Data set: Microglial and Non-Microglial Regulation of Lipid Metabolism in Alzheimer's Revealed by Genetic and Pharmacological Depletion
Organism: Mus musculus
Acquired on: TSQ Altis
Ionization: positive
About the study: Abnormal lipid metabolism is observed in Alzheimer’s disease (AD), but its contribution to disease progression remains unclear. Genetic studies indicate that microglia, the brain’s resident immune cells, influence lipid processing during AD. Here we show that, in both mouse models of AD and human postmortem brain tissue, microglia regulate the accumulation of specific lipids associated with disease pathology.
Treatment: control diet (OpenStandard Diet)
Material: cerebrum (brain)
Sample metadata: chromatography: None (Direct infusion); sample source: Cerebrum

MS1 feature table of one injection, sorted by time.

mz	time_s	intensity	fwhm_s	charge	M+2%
982.2	95	1.8e5	27	-	-
637.6	95	1.7e5	13	-	-
748.8	95	5.2e5	13	-	-
718.5	95	3.1e5	18	-	-
602.3	95	2.7e5	29	-	-
719.9	95	2.7e5	6	-	-
963.0	95	2.5e5	11	-	-
958.8	95	2.4e5	60	-	-
728.9	95	2.4e5	13	-	-
984.1	95	2.4e5	11	1	-
961.2	95	2.2e5	17	-	-
888.3	95	2.2e5	35	-	-
926.1	95	2.2e5	22	-	-
983.1	95	2.2e5	11	-	-
619.0	95	1.9e5	17	-	-
640.0	95	1.8e5	12	-	-
664.0	95	1.7e5	8	-	-
619.9	95	1.4e5	6	-	-
625.9	95	1.3e5	8	-	-
828.6	96	1.2e6	7	-	-
827.7	96	5.7e5	10	-	-
664.9	96	2.6e5	4	-	-
857.3	96	2.4e5	17	-	-
991.5	96	2.2e5	18	-	-
924.1	96	1.9e5	4	-	-
660.4	97	2.5e5	17	-	-
910.9	97	2.4e5	7	-	-
685.6	97	1.5e5	8	-	-
687.7	98	3.2e5	14	-	-
686.5	98	2.9e5	6	-	-
928.4	98	2.8e5	17	-	-
728.2	98	2.8e5	11	-	-
992.4	98	2.6e5	6	-	-
628.5	98	2.5e5	9	-	-
876.3	98	2.4e5	7	-	-
994.5	98	2.3e5	10	-	-
930.7	98	2.3e5	10	-	-
715.2	98	2.0e5	30	-	-
927.8	99	3.6e5	10	-	-
824.1	99	3.1e5	7	-	-
851.9	99	2.8e5	6	-	-
970.6	99	2.7e5	7	-	-
898.0	99	2.7e5	17	-	-
667.9	99	2.3e5	11	-	-
604.4	99	2.2e5	56	-	-
879.8	99	2.2e5	7	-	-
990.3	99	2.1e5	10	-	-
956.4	99	2.1e5	28	-	-
713.1	99	1.5e5	5	-	-
606.0	99	1.4e5	23	-	-
614.1	99	1.3e5	4	-	-
897.6	99	4.2e5	6	1	-
989.0	99	2.6e5	10	-	-
922.7	99	2.3e5	10	-	-
651.8	99	1.8e5	4	-	-
649.2	99	1.3e5	5	-	-
966.1	100	2.4e5	27	-	-
621.0	100	2.4e5	3	-	-
659.3	100	2.2e5	8	-	-
617.3	100	2.1e5	47	-	-
888.0	100	1.7e5	4	-	-
610.5	100	1.3e5	22	-	-
746.0	101	4.2e5	6	-	-
904.1	101	2.8e5	11	1	-
998.0	101	2.4e5	10	-	-
902.3	101	2.4e5	18	-	-
924.5	101	2.3e5	16	-	-
992.9	101	2.2e5	18	-	-
613.6	101	2.1e5	25	-	-
663.0	101	2.0e5	15	-	-
888.7	102	6.3e5	3	-	-
887.7	102	3.5e5	14	-	-
862.2	102	2.7e5	7	-	-
716.8	102	2.6e5	6	-	-
984.5	102	2.5e5	26	-	-
963.8	102	2.4e5	12	-	-
689.7	102	2.2e5	18	-	-
721.2	103	2.6e5	7	-	-
635.1	103	2.5e5	10	-	-
678.7	103	1.7e5	14	-	-
635.7	103	1.2e5	4	-	-
880.2	103	3.5e5	6	-	-
644.5	103	2.9e5	4	-	-
947.7	103	2.7e5	23	-	-
970.1	103	2.1e5	6	-	-
617.8	103	1.9e5	26	-	-
623.8	103	1.9e5	5	-	-
665.0	103	1.6e5	6	-	-
904.6	104	3.1e5	36	-	-
846.2	104	2.7e5	9	-	-
943.1	104	2.2e5	11	-	-
903.1	104	1.9e5	14	-	-
976.3	104	1.8e5	10	-	-
657.1	104	1.4e5	10	-	-
612.2	104	1.1e5	10	-	-
637.4	105	2.1e5	12	-	-
604.2	105	1.6e5	6	-	-
710.9	106	7.8e5	7	-	-
711.4	106	7.6e5	17	-	-
752.3	106	7.1e5	4	-	-
829.4	106	3.1e5	13	-	-
984.9	106	2.2e5	13	-	-
925.3	107	5.4e5	6	-	-
744.8	107	3.3e5	6	-	-
691.0	107	2.8e5	6	-	-
931.1	107	2.6e5	10	-	-
995.3	107	2.6e5	7	-	-
917.2	107	2.2e5	11	-	-
688.8	107	2.2e5	6	-	-
876.7	107	2.9e5	19	-	-
858.9	107	2.4e5	9	-	-
628.0	107	1.7e5	6	-	-
913.5	108	3.8e5	7	-	-
896.8	108	3.4e5	15	-	-
890.6	108	3.1e5	12	-	-
988.6	108	3.0e5	6	-	-
984.1	108	2.0e5	13	-	-
608.7	108	1.4e5	12	-	-
656.2	108	1.4e5	9	-	-
642.8	108	1.4e5	10	-	-
995.9	109	2.8e5	11	-	-
907.5	109	2.4e5	6	-	-
655.0	109	1.5e5	6	-	-
607.6	109	1.3e5	16	-	-
899.3	110	3.6e5	4	-	-
690.7	110	3.0e5	54	-	-
966.6	110	2.5e5	36	-	-
969.7	110	2.2e5	5	-	-
605.1	110	1.9e5	7	-	-
640.6	110	1.4e5	13	-	-
624.8	111	3.5e5	18	-	-
616.2	111	2.4e5	3	-	-
959.1	111	2.2e5	28	-	-
996.5	111	2.9e5	31	-	-
970.0	114	4.2e5	6	-	-
955.5	114	2.8e5	10	-	-
853.3	114	2.7e5	8	-	-
960.9	114	2.3e5	3	-	-
645.0	114	2.0e5	14	-	-
653.3	115	4.9e5	6	-	-
882.0	115	1.8e5	6	-	-
635.9	115	1.6e5	8	-	-
922.0	117	2.5e5	3	-	-
960.5	117	2.4e5	51	-	-
